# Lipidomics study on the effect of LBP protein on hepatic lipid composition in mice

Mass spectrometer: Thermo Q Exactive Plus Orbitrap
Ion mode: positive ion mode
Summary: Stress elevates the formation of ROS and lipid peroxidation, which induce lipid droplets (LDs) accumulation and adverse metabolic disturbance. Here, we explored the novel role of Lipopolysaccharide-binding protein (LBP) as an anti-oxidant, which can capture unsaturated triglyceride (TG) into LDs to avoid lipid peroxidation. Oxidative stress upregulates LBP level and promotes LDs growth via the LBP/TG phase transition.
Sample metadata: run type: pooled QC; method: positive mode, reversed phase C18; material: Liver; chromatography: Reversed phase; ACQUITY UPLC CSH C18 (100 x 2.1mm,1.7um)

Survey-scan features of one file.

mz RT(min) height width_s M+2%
628.4935 8.45 5.8e6 5 -
369.3506 8.45 4.6e6 11 -
584.5594 8.45 4.5e6 8 -
862.6226 8.45 4.1e6 6 -
520.5078 8.45 3.8e6 16 -
728.5194 8.45 3.7e6 7 29
792.5893 8.47 1.5e7 6 -
604.4931 8.47 4.3e6 6 -
844.5215 8.47 3.8e6 9 -
884.6093 8.47 2.3e6 4 -
1602.1406 8.47 1.6e6 8 -
648.5191 8.49 6.6e6 7 19
752.5216 8.49 5.1e6 7 -
870.5400 8.49 1.8e6 7 -
1598.1121 8.51 8.9e6 6 52
1624.1282 8.51 4.0e6 6 82
814.5335 8.53 7.9e6 4 -
922.5783 8.53 7.6e6 7 -
738.6460 8.53 7.1e6 6 -
766.5729 8.53 5.4e6 5 -
874.7837 8.53 2.3e6 7 -
754.5336 8.55 1.2e7 5 -
1464.0973 8.55 8.8e6 4 -
796.5817 8.55 4.4e6 5 -
762.5055 8.55 2.2e6 7 -
729.5895 8.57 1.5e7 5 -
804.5493 8.57 1.3e7 5 -
1496.0665 8.57 6.9e6 4 -
1570.0784 8.57 3.2e6 9 -
1574.1099 8.57 3.1e6 4 -
778.5372 8.58 2.7e6 15 -
783.6801 8.60 5.2e6 6 -
783.4618 8.60 4.0e6 8 -
783.4374 8.60 2.2e6 6 -
783.6384 8.62 1.1e7 7 -
1669.1207 8.62 6.9e6 4 -
391.0267 8.62 2.7e6 7 -
391.2775 8.62 2.7e6 8 -
818.5657 8.62 1.9e6 8 -
1651.0746 8.66 1.1e7 6 67
604.4929 8.68 6.8e6 5 -
630.5089 8.69 8.7e6 7 -
865.6410 8.71 2.9e6 5 -
786.5028 8.71 2.2e6 7 -
202.1485 8.72 7.2e6 6 -
202.3992 8.72 3.5e6 8 -
748.5270 8.72 3.1e6 4 -
1616.1582 8.74 1.6e7 5 51
202.1424 8.74 1.2e7 6 -
836.5416 8.74 5.9e6 7 -
202.3933 8.74 5.8e6 6 -
872.5636 8.74 4.9e6 4 -
1598.1118 8.76 1.5e7 4 -
749.5322 8.76 8.6e6 4 -
649.5181 8.76 8.5e6 5 -
756.5524 8.76 1.5e6 5 -
770.5681 8.77 2.8e6 5 -
759.4663 8.81 6.6e6 8 -
301.2257 8.83 1.3e7 17 -
379.0265 8.83 4.6e6 6 -
379.2774 8.83 4.2e6 7 -
379.2918 8.83 2.5e6 6 -
757.2259 8.83 2.1e6 7 -
379.0409 8.85 2.4e6 6 -
705.5889 8.87 1.5e7 6 -
780.5486 8.87 7.0e6 10 -
680.5235 8.89 1.4e7 6 -
700.5712 8.89 1.1e7 5 -
1578.1444 8.89 8.9e6 4 -
816.5517 8.91 6.2e6 5 -
848.5629 8.91 3.5e6 5 -
1604.1591 8.91 2.5e6 10 -
628.5376 8.91 2.3e6 10 -
690.5050 8.93 6.2e6 6 -
833.5866 8.93 4.3e6 36 -
846.6003 8.95 4.4e6 6 -
301.2207 8.95 3.7e6 10 -
1530.0474 8.96 4.3e6 13 -
1504.0331 8.98 4.8e6 6 -
741.4467 8.98 4.5e6 4 -
430.3793 8.98 2.7e6 4 -
704.5777 8.98 1.7e6 30 -
301.2299 8.99 9.2e6 12 -
762.5027 8.99 4.0e6 5 -
874.5825 8.99 1.4e6 8 -
779.5405 9.03 4.8e6 6 -
580.4926 9.03 3.8e6 8 -
1565.1273 9.03 1.2e6 5 -
744.5544 9.05 8.9e6 5 -
776.5500 9.05 2.6e6 4 -
826.5941 9.05 2.1e6 7 -
625.5187 9.07 1.5e7 7 -
1574.1117 9.07 1.3e7 5 60
603.5342 9.07 1.1e7 7 -
788.5161 9.07 3.6e6 5 -
202.1484 9.07 3.2e6 10 -
867.6578 9.07 2.7e6 4 -
202.1425 9.09 5.7e6 6 -
1558.0809 9.09 3.8e6 5 -
906.6039 9.09 3.8e6 8 -
1616.1574 9.09 3.2e6 5 74
202.3935 9.09 3.1e6 6 -
837.5453 9.09 3.0e6 18 -
1556.0635 9.09 2.1e6 5 -
629.5501 9.09 2.0e6 4 -
202.3991 9.09 1.6e6 7 -
812.5419 9.10 1.6e7 35 -
1592.1590 9.10 1.2e7 6 60
1590.1441 9.10 2.9e6 13 -
860.6138 9.12 3.5e6 6 -
752.6058 9.12 2.6e6 4 -
639.4977 9.12 1.9e6 8 -
830.5659 9.12 1.6e6 5 -
589.4815 9.14 3.8e6 5 -
771.5713 9.14 3.7e6 4 -
1530.1465 9.14 2.0e6 5 -
1456.0333 9.15 7.9e6 6 -
692.5578 9.15 3.7e6 7 -
770.5677 9.15 3.6e6 5 -
1462.0801 9.15 3.0e6 5 -
1474.0811 9.17 7.8e6 6 45
738.5038 9.17 4.5e6 6 -
531.5464 9.19 6.0e6 5 -
556.5287 9.19 1.5e6 9 -
1494.0495 9.21 1.0e7 4 50
1512.0971 9.21 9.0e6 5 52
1580.1593 9.21 4.9e6 5 60
1554.1516 9.21 4.3e6 4 46
513.5361 9.21 3.5e6 4 -
1562.1133 9.21 2.9e6 8 -
1606.1752 9.21 2.0e6 4 -
918.6042 9.21 1.8e6 7 -
1536.0973 9.21 1.8e6 6 -
1493.0689 9.21 1.2e6 9 -
1538.1129 9.22 6.8e6 6 52
637.5183 9.22 1.6e6 4 -
524.5028 9.24 1.6e7 6 -
506.4922 9.24 8.8e6 6 -
1520.0651 9.24 6.1e6 5 64
283.2048 9.24 3.8e6 8 -
818.5663 9.24 3.5e6 8 -
1553.1335 9.24 2.1e6 5 -
1509.0686 9.26 6.6e6 14 -
1527.1185 9.26 6.4e6 6 -
1516.0628 9.26 5.5e6 5 -
1490.0516 9.26 4.4e6 7 59
1515.1168 9.26 3.1e6 4 -
874.7832 9.26 2.4e6 12 -
1564.1281 9.26 2.2e6 11 -
876.7971 9.26 1.9e6 10 -
285.2415 9.26 1.5e6 8 -
900.7987 9.26 1.3e6 10 -
902.8139 9.26 1.2e6 11 -
601.5188 9.27 1.5e7 5 -
804.5515 9.27 6.6e6 9 -
689.5129 9.27 3.4e6 6 -
385.2727 9.27 2.7e6 8 -
843.6572 9.27 2.4e6 6 -
680.5242 9.29 1.2e7 5 -
718.5731 9.29 7.9e6 12 -
711.4950 9.29 5.3e6 5 -
807.6349 9.29 4.8e6 7 -
1577.1345 9.29 3.1e6 6 -
361.2726 9.29 2.9e6 5 -
652.5505 9.29 2.0e6 5 -
727.4683 9.29 1.9e6 4 -
795.5679 9.29 1.5e6 5 -
682.5399 9.31 1.1e7 5 -
861.6659 9.31 2.2e6 4 -
788.5457 9.31 2.1e6 15 -
627.5345 9.31 2.0e6 12 -
591.5340 9.31 1.3e6 5 -
790.5718 9.32 5.3e6 5 -
1535.1079 9.32 1.4e6 4 -
826.5943 9.32 1.1e6 4 -
828.5489 9.32 9.5e5 5 -
554.5126 9.34 2.8e6 4 -
788.5140 9.34 2.2e6 4 -
830.5655 9.34 1.5e6 11 -
839.5592 9.34 1.0e6 7 -
1530.0504 9.34 9.6e5 5 -
615.4981 9.36 1.5e7 5 10
754.5371 9.36 1.5e7 6 -
637.4802 9.36 1.1e7 4 -
661.4804 9.36 5.0e6 5 -
337.2728 9.36 4.9e6 5 -
886.6300 9.36 4.7e6 6 -
703.5739 9.36 3.7e6 32 -
660.5563 9.36 3.7e6 4 -
311.2572 9.36 3.6e6 6 -
639.4981 9.36 3.1e6 7 -
335.2570 9.36 3.1e6 6 -
804.5869 9.36 2.7e6 5 -
715.5298 9.36 1.3e6 4 -
663.4526 9.36 1.0e6 6 -
816.5862 9.38 4.4e6 5 -
814.5502 9.38 3.2e6 20 -
597.4878 9.38 2.8e6 5 -
1561.1299 9.38 2.0e6 4 -
369.3504 9.38 1.1e6 13 -
